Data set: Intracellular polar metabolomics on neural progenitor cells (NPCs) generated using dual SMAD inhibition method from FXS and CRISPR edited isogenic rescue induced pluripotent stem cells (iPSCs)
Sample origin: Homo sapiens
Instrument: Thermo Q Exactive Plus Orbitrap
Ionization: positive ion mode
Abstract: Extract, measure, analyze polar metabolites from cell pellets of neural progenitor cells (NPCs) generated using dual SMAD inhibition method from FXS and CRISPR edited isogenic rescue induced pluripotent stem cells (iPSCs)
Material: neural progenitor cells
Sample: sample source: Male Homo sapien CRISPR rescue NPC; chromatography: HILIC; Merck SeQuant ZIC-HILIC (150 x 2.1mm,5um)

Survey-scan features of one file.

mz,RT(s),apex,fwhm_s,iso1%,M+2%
328.196,197,4.1e5,60,-,-
253.128,197,2.7e5,40,-,-
342.212,197,2.6e5,88,-,-
267.144,197,1.3e5,94,-,-
97.040,197,1.2e5,20,-,-
87.056,197,1.1e5,43,-,-
175.097,197,1.1e5,24,-,-
178.098,197,9.7e4,29,-,-
278.247,197,9.4e4,29,-,-
195.076,197,7.2e4,23,-,-
180.129,198,2.1e5,43,-,-
170.092,198,2.0e5,17,-,-
136.067,198,1.3e5,20,-,-
349.329,198,1.0e5,21,-,-
136.022,200,1.2e5,90,-,-
383.217,200,9.9e4,30,-,-
268.127,200,9.8e4,21,-,-
208.097,200,9.6e4,10,-,-
72.045,200,8.3e4,13,-,-
182.092,200,6.3e4,19,-,-
176.038,201,5.0e5,20,-,-
130.086,201,4.8e5,30,-,-
235.080,201,9.7e4,34,-,-
313.176,201,9.2e4,40,-,-
141.121,201,8.3e4,19,-,-
226.107,201,8.0e4,27,-,-
160.062,201,7.8e4,11,-,-
270.097,201,6.5e4,13,-,-
321.131,202,8.3e5,96,11,-
541.261,202,3.7e5,77,-,-
305.157,202,3.5e5,69,-,-
250.093,202,3.1e5,23,-,-
314.181,202,2.6e5,33,-,-
423.162,202,1.6e5,66,-,-
305.100,202,1.5e5,54,-,-
196.133,202,1.5e5,46,-,-
673.340,202,1.4e5,29,-,-
136.056,202,9.7e4,23,-,-
177.112,202,9.6e4,76,-,-
281.295,202,8.0e4,13,-,-
